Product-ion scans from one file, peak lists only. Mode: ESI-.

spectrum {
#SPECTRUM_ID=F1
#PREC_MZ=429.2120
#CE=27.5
      Mass  abundance
    55.018        156
    59.013        450
    71.013        999
    73.028        330
    83.013        205
    85.028        982
    87.007        803
    89.023        180
    99.008        483
   101.023        462
   108.021        140
   113.023        967
   123.044        351
   125.023        153
   125.060        193
   143.034        248
   161.045        181
   429.212        181
}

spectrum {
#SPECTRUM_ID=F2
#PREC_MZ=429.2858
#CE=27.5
      Mass  abundance
    59.013        999
   295.227         89
}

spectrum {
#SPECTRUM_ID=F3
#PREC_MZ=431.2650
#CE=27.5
      Mass  abundance
    59.013        338
    71.013        192
    72.992         21
    73.028         26
    78.958         42
    83.013         23
    85.028         57
    87.008         15
    89.023        119
   101.023        109
   113.023         62
   119.034         52
   152.995         58
   223.207         97
   251.201         43
   269.212        447
   270.216         41
   431.265        999
}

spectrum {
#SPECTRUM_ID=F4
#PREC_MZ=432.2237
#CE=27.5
      Mass  abundance
    59.012         35
    61.987        999
   271.098         79
}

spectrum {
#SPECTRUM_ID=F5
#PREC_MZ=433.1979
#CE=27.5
      Mass  abundance
    59.012        100
    94.065         71
   120.044         61
   122.060        267
   124.076        292
   136.039         77
   148.039        519
   150.055        124
   166.050        131
   168.066        102
   231.114         49
   271.098        117
   273.124        274
   291.135        307
   317.114        131
   335.125        999
   336.127         96
   433.197         73
}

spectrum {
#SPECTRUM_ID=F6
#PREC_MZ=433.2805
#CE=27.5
      Mass  abundance
    59.013        293
    71.013        151
    72.992         26
    75.007         69
    85.028         35
    89.023        122
    95.013         15
   101.023        112
   113.023         54
   119.034         51
   152.995         15
   225.222        282
   226.226         20
   253.217         39
   267.233         15
   271.228        394
   272.231         35
   433.281        999
}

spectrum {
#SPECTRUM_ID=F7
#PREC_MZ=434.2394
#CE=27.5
      Mass  abundance
    59.013         48
    61.987        999
}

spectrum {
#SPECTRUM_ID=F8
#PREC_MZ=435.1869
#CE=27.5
      Mass  abundance
    59.013        172
   137.096         64
   155.107        999
   156.110         54
   199.097        546
   317.160        512
   318.163         50
   435.187        288
}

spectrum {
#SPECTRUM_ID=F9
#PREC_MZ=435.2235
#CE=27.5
      Mass  abundance
    59.013        999
    71.013         40
   435.225        107
}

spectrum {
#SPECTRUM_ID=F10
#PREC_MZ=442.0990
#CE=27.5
      Mass  abundance
    59.012        179
    69.033         64
    71.012         56
    73.028         41
    78.958        134
    85.028         32
   106.065        999
   107.068         38
   118.065         37
   150.055        840
   151.058         40
   152.995        271
   164.071        165
   192.066        142
   194.045        177
   355.152        101
   398.109         58
}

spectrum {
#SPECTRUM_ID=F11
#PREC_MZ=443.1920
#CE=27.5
      Mass  abundance
    57.033         30
    59.013        737
    71.013        316
    73.028        184
    83.013         64
    85.028        124
    89.023         55
    99.008         31
   101.023        236
   113.023        107
   123.081         26
   161.045         38
   177.128         47
   195.138         46
   221.118         67
   357.193         37
   401.182         65
   443.192        999
}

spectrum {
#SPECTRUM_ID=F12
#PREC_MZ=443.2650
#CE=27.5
      Mass  abundance
    59.013        999
    91.039         47
   197.118         73
   291.196         46
   309.207        109
}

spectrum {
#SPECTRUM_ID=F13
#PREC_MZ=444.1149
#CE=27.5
      Mass  abundance
    59.013        999
    69.921         93
    71.013        158
    73.028         89
   101.023         98
   108.081        831
   151.003        138
   152.071        685
   155.107        104
   166.087        150
   173.045        211
   194.082        115
   196.061        525
   255.030        217
   271.025        470
   300.027        547
   301.035        668
   400.125        161
}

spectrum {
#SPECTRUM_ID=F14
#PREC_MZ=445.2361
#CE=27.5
      Mass  abundance
    78.958        198
   110.984        133
   167.011        161
   185.021         42
   277.217        999
   278.221        116
   445.236        185
}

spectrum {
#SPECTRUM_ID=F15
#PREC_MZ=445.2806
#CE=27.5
      Mass  abundance
    59.013        999
    91.039         31
   311.223        126
}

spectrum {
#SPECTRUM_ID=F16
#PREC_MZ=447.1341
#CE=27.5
      Mass  abundance
    62.963         13
    78.958        392
    96.968         23
   149.000        187
   158.925         18
   179.011         24
   205.159         15
   211.134         15
   431.103         28
   447.134        999
}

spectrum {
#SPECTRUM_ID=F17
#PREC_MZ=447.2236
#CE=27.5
      Mass  abundance
    59.013        999
    71.013        158
    73.028         44
    85.028         60
    89.023        100
   101.023        102
   113.024         76
   119.034         47
   161.045         97
   179.055         36
   225.149         39
   227.035         89
   243.123         82
   255.030        190
   284.033        223
   285.040        238
   387.202        128
}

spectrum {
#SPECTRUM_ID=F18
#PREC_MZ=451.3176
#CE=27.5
      Mass  abundance
    59.013        999
    81.033         34
    83.049        133
   391.296        395
   392.301         66
}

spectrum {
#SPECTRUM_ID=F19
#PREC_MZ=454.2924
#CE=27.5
      Mass  abundance
    61.987        999
}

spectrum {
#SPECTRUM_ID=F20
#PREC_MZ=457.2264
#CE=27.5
      Mass  abundance
    99.924         40
   115.920        999
   116.920         50
   116.927         51
   172.954         40
}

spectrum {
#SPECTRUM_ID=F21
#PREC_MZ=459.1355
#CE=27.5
      Mass  abundance
    59.013        778
    71.012        499
    73.028        804
    85.028         99
    89.023        606
    99.008         39
   101.023        285
   113.023        268
   116.927         40
   117.018        999
   118.050         41
   119.034        233
   161.044         54
   179.055        347
   193.123         69
   341.109        768
   342.112         58
   355.178         56
}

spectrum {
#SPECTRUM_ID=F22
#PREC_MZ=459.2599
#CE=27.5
      Mass  abundance
    59.013        999
    71.013        261
    73.028        136
    83.013         42
    85.028         92
    87.008         35
    89.023        117
   101.023        186
   113.023        111
   119.034         58
   143.034         34
   161.045         63
   255.196         41
   399.240         62
   417.253        150
}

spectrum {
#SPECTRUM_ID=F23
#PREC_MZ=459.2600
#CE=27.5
      Mass  abundance
    59.013        999
    71.013         70
   101.023         49
   113.023         32
   399.238         31
   417.247         33
}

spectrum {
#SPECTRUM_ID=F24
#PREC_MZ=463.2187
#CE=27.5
      Mass  abundance
    59.013        101
    71.013         65
    89.023         48
   101.023         63
   165.128         81
   183.138        999
   184.142         57
   227.128         80
   253.093         85
   271.025         37
   300.027         52
   301.035         35
   463.218        543
}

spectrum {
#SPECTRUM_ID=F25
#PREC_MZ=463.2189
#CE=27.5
      Mass  abundance
    59.013        122
    71.012         48
   101.023         35
   151.003         32
   165.128         73
   183.138        999
   184.142         63
   227.128        107
   253.093         51
   255.030         65
   271.025        165
   300.027        258
   301.035        152
   463.218        553
}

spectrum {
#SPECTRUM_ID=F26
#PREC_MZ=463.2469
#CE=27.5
      Mass  abundance
    78.958         72
   110.984         59
   185.022         60
   195.138        163
   255.030         38
   271.025         99
   277.217        152
   295.228        999
   296.231        109
   300.027        139
   301.035         89
   463.246        179
}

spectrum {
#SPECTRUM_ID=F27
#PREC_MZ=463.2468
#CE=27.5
      Mass  abundance
    78.958         76
   110.984         54
   185.021         60
   195.138        165
   255.030         34
   271.025         89
   277.217        144
   295.228        999
   296.231        104
   300.028        122
   301.035         80
   463.246        190
}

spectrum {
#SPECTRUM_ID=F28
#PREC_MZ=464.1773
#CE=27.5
      Mass  abundance
    59.013        188
    61.987        999
   301.033         41
}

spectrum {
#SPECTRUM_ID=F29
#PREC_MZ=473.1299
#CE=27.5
      Mass  abundance
    89.023        138
   133.028         36
   135.044        999
   136.047         47
   149.045        275
   161.023        187
   179.034        761
   180.038         47
   323.077        198
   341.088        329
   473.130        176
}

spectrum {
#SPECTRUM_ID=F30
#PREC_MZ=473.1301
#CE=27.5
      Mass  abundance
    59.013         74
    71.013         52
    73.028         40
    89.023        171
   131.034         52
   133.029         52
   135.044        919
   136.047         49
   149.045        392
   161.024        269
   179.034        999
   180.038         80
   311.078         33
   323.077        173
   341.088        490
   342.091         48
   473.129        110
}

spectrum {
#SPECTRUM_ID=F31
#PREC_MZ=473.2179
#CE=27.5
      Mass  abundance
    59.013        999
}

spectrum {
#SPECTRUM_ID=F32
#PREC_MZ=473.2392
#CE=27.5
      Mass  abundance
    59.013        999
}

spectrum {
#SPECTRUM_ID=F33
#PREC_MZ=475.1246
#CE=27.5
      Mass  abundance
    59.013         47
    65.002         69
    83.013         47
    93.033         78
   107.013        134
   119.049        366
   151.003        407
   177.019         56
   271.061        999
   272.065        102
}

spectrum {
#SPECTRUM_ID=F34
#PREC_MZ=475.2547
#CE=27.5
      Mass  abundance
    59.013        999
    69.033         60
    71.013        267
    73.028         98
    83.013         40
    85.028         87
    87.044         33
    89.023        133
    95.013         39
   101.023        154
   113.023        217
   119.034         52
   119.049         55
   161.045         81
   313.072        121
   415.234        166
   433.245         92
}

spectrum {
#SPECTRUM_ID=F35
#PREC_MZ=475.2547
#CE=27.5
      Mass  abundance
    59.013        999
    69.033         60
    71.013        267
    73.028         98
    83.013         40
    85.028         87
    87.044         33
    89.023        133
    95.013         39
   101.023        154
   113.023        217
   119.034         52
   119.049         55
   161.045         81
   313.072        121
   415.234        166
   433.245         92
}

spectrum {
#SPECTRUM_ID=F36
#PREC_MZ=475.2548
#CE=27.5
      Mass  abundance
    59.013        999
    71.013         41
   148.040         47
   161.047         43
   212.047         44
   241.051         33
   255.066        217
   256.072         41
   269.130         81
   270.090        123
   271.097         83
   295.109         72
   313.119         75
}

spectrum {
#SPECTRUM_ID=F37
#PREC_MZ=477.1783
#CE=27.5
      Mass  abundance
    59.013        554
    71.013        347
    73.028        253
    83.013         79
    85.028         85
    89.023        121
   101.023        236
   113.023        175
   121.028        103
   165.018        135
   243.030         82
   255.103        201
   271.025        672
   273.113        274
   299.020        999
   300.025        185
   314.043        879
   315.051        671
}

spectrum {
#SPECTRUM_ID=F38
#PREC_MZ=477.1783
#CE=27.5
      Mass  abundance
    59.013        554
    71.013        347
    73.028        253
    83.013         79
    85.028         85
    89.023        121
   101.023        236
   113.023        175
   121.028        103
   165.018        135
   243.030         82
   255.103        201
   271.025        672
   273.113        274
   299.020        999
   300.025        185
   314.043        879
   315.051        671
}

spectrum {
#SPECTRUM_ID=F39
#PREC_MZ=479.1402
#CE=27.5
      Mass  abundance
    59.013         65
   107.049         69
   120.995        999
   203.053         60
   235.079        214
   341.084         41
   355.118         81
   373.111        509
   374.114         61
   391.122        178
   479.139        115
}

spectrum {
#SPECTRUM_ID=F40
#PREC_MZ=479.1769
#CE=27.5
      Mass  abundance
   137.096         98
   155.107        999
   156.110         48
   199.097        712
   200.100         44
   317.124        440
   318.127         42
   479.177        223
}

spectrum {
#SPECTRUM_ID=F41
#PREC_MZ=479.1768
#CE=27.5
      Mass  abundance
    71.012        129
    73.028         62
    85.028         45
   101.023         82
   113.023         66
   125.023         64
   137.096        198
   155.107        999
   156.110         60
   181.086        125
   199.097        619
   241.108         63
   253.108         56
   316.023         45
   317.064         45
   317.124        319
   389.145         59
   479.176        305
}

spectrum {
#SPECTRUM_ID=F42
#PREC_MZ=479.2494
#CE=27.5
      Mass  abundance
    59.013        999
    87.044         41
}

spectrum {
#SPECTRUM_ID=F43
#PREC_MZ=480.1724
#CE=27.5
      Mass  abundance
    59.013        370
    61.987        999
    71.013         55
    85.028         40
   101.023         33
   173.045         38
   191.055         32
   301.036         33
   307.120         39
   331.176         51
}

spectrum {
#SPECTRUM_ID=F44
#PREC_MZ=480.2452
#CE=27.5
      Mass  abundance
    59.013         42
    61.987        999
}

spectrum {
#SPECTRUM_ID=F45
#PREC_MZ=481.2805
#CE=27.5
      Mass  abundance
    55.018         21
    57.033         15
    59.013        107
    59.984         10
    61.987         12
    71.013        146
    72.992         11
    73.028         64
    83.013         42
    85.028        104
    86.000         13
    95.013         17
    99.008         25
   101.023        129
   113.023         62
   161.044         12
   319.228         83
   481.280        999
}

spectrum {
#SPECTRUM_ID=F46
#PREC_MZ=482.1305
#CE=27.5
      Mass  abundance
    61.987        999
   257.082        108
}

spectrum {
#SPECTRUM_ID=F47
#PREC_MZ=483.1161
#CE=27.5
      Mass  abundance
    59.013         79
    68.997         32
    71.013         45
    72.992         54
    75.007        102
    83.012         52
    99.008         61
   103.002         60
   111.008         32
   112.987        276
   117.018         32
   145.013        410
   171.010         44
   263.058        102
   335.079         31
   391.069         76
   451.089        128
   483.116        999
}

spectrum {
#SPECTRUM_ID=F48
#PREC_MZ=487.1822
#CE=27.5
      Mass  abundance
    57.033         37
    59.013        999
    71.013        287
    73.028        108
    83.013         47
    85.028        165
    89.023         68
    99.008         34
   101.023        209
   113.023        120
   161.045         90
   173.045         47
   191.055         34
   195.138         42
   357.191        101
   401.180         48
   443.192        732
   444.196         98
}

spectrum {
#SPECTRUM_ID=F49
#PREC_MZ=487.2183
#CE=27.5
      Mass  abundance
    59.013        999
    71.013         69
   113.023         56
   152.083         59
   153.091        108
   205.123         87
   223.134         45
   367.176        171
   385.187         33
   427.198         75
}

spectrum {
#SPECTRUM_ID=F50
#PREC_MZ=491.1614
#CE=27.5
      Mass  abundance
    71.013         60
    73.028         45
    89.023        287
   131.034         66
   149.045        999
}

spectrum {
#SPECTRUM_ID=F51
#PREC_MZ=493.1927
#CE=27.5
      Mass  abundance
    71.013         72
    73.028         46
   101.023         39
   113.023         51
   137.096        136
   155.107        999
   156.110         50
   181.086         75
   199.097        882
   200.100         57
   241.108         37
   331.139        103
   361.150         63
   493.192        151
}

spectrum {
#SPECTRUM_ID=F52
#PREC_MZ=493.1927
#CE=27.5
      Mass  abundance
    73.028         33
   137.096        103
   155.107        876
   156.110         46
   199.097        999
   200.100         63
   241.107         37
   331.140        238
   332.143         33
   361.151         45
   493.193        183
}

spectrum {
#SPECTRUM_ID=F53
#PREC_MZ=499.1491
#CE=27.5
      Mass  abundance
    71.013         77
    78.985         62
    79.956        109
    80.964        633
    85.028         36
    94.980        148
   101.023         30
   106.980         33
   122.975         32
   134.975         50
   148.991         63
   152.985         57
   155.107         76
   164.985        149
   206.996         30
   225.007        219
   299.044         39
   499.149        999
}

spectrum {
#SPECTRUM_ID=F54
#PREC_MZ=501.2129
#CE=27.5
      Mass  abundance
    59.012        991
    71.013        161
    97.028         89
   101.023         82
   109.028        238
   123.044        195
   125.023        174
   137.024        155
   149.024         82
   161.060         84
   179.034         87
   203.070        206
   205.050        145
   245.082        266
   289.072        999
   290.075         93
   297.149        108
   501.213        503
}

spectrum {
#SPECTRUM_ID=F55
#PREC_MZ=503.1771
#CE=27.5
      Mass  abundance
    59.013        999
    71.013        283
    73.028        190
    83.013         82
    85.028        164
    89.023         86
   101.023        220
   113.024         88
   139.075        105
   161.044         67
   168.079         55
   191.107         72
   193.123        264
   239.129         60
   337.165        191
   355.176        365
   373.186         74
   459.185        286
}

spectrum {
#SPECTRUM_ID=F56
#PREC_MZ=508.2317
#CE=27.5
      Mass  abundance
    59.013        119
    71.013         36
    78.958        145
   137.024         33
   140.011         64
   152.995         41
   214.048         55
   243.102        105
   244.106        156
   249.186         73
   267.197        999
   268.200        109
   275.165         86
   293.176        388
   311.186        660
   312.190         76
   508.232        749
}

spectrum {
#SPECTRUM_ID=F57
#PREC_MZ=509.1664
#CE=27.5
      Mass  abundance
    55.018         54
    59.012         41
    61.987        103
    71.013         34
   101.023         32
   129.018         43
   135.044        122
   137.096         56
   147.029         51
   155.107        999
   156.110         61
   179.034         87
   199.097        461
   347.135        876
   348.138         88
}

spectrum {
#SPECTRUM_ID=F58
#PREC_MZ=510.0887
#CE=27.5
      Mass  abundance
    59.013        125
    61.987        867
    71.012         44
   120.995         62
   151.003         44
   173.044         41
   227.034        406
   228.037         31
   255.030        606
   256.035         84
   284.033        703
   285.040        245
   447.093        999
   448.098        143
}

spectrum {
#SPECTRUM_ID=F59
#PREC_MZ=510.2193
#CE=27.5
      Mass  abundance
    59.013         60
    61.987        999
}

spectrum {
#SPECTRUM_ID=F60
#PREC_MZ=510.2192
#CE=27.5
      Mass  abundance
    59.012         66
    61.987        999
   330.179         40
}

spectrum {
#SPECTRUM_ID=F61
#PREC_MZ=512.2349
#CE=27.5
      Mass  abundance
    59.013         45
    61.987        999
}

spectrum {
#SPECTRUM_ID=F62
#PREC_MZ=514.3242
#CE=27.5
      Mass  abundance
    61.987        999
}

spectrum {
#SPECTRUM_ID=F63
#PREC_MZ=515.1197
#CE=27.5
      Mass  abundance
    57.033        153
    59.013        551
    71.013        215
    85.028        999
    89.023         86
   101.023        113
   111.008         91
   113.023         85
   119.049        276
   129.018        369
   145.029         87
   147.029         93
   163.039        321
   173.008         87
   173.045         90
   177.055        112
   191.019         87
   307.083        105
}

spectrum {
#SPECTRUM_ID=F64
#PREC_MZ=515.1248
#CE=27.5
      Mass  abundance
    59.013        647
    71.013        479
    73.028        270
    85.028        179
    89.023        497
    93.033        707
   101.023        244
   111.044        404
   113.023        241
   119.034        182
   135.044        292
   137.024        225
   142.997        166
   173.044        873
   179.034        452
   179.056        284
   191.056        268
   341.110        999
}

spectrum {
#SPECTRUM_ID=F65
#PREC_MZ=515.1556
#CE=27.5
      Mass  abundance
    59.013         76
    67.018         46
    71.013         52
    93.033        273
   111.044         49
   133.029         84
   135.044         64
   137.023         50
   155.034         45
   173.045        999
   174.048         43
   177.018         55
   178.026         31
   179.034         36
}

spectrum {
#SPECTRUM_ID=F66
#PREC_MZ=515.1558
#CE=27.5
      Mass  abundance
    59.013         94
    67.018         46
    71.013         58
    85.028         51
    93.033        310
   111.044         53
   133.029        109
   135.044         48
   137.023         59
   155.034         45
   173.045        999
   174.048         43
   177.019         66
   179.034         31
   191.055         94
   341.104         39
}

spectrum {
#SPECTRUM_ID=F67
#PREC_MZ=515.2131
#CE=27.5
      Mass  abundance
    59.013        999
    61.987         79
    69.033         78
    71.013        386
    73.028        138
    83.013         70
    85.028        269
    87.008         78
    89.023        165
   101.023        225
   113.023        220
   135.044         70
   161.044         78
   173.045        101
   179.034         72
   179.107         63
   191.055         73
   267.160        576
}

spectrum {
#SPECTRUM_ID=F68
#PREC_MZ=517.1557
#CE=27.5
      Mass  abundance
    59.013         55
    69.033        310
    73.028         31
    83.012         32
    97.028         59
    99.008         88
   112.987         32
   137.096         61
   154.998         70
   155.107        999
   156.110         60
   185.008         93
   199.097        623
   200.100         39
   331.140        483
   332.144         46
   517.156        105
}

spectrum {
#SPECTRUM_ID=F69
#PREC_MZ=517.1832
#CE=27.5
      Mass  abundance
    59.013        488
    71.013        183
    73.028        176
   101.023        103
   106.065        101
   108.081        186
   148.039        435
   152.071         79
   160.040        302
   161.047        334
   193.037        150
   269.129        667
   270.133         74
   295.109        736
   296.112         78
   313.119        624
   355.129        114
   517.183        999
}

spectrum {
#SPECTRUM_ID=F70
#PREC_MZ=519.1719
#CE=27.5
      Mass  abundance
    59.013        213
    71.013        187
    83.012         82
    85.028         99
    89.023         75
   101.023         95
   109.028         72
   113.023         96
   137.096        129
   154.998        283
   155.107        999
   199.097        562
   269.118        280
   287.019         92
   313.108         84
   315.014         87
   331.140        111
   519.169        514
}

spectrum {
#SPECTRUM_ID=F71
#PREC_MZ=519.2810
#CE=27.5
      Mass  abundance
    59.013        999
    71.013         57
   113.023         53
   271.025         32
   300.027         42
   315.051         36
   399.239        141
   459.260         37
}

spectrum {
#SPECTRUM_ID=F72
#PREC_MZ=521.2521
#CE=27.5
      Mass  abundance
    59.012         72
    78.958        266
   152.995        185
   195.138        243
   196.142        114
   223.133         82
   245.043         40
   275.201         61
   277.217         82
   278.221        170
   293.212        809
   294.215        107
   295.228        509
   296.231        999
   297.233         75
   521.251        527
}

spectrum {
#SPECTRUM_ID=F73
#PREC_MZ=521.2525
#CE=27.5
      Mass  abundance
    59.013         53
    78.958        254
   152.995        170
   195.139        251
   196.142         85
   223.134         72
   242.080         39
   275.201         53
   277.217         69
   278.221        128
   293.212        833
   294.215         93
   295.228        500
   296.231        999
   297.233         60
   521.251        436
}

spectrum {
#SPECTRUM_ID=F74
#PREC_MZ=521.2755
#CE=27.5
      Mass  abundance
    59.013        999
    69.033         70
    71.013         79
    85.028         36
   101.023         47
   113.023         37
   185.008         44
   257.118         59
   317.212         32
   479.265         74
}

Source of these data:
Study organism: Dioscorea bulbifera
MS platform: Q Exactive
Title: Reference metabolome of Dioscorea bulbifera, several tissues, redundant spectra removed
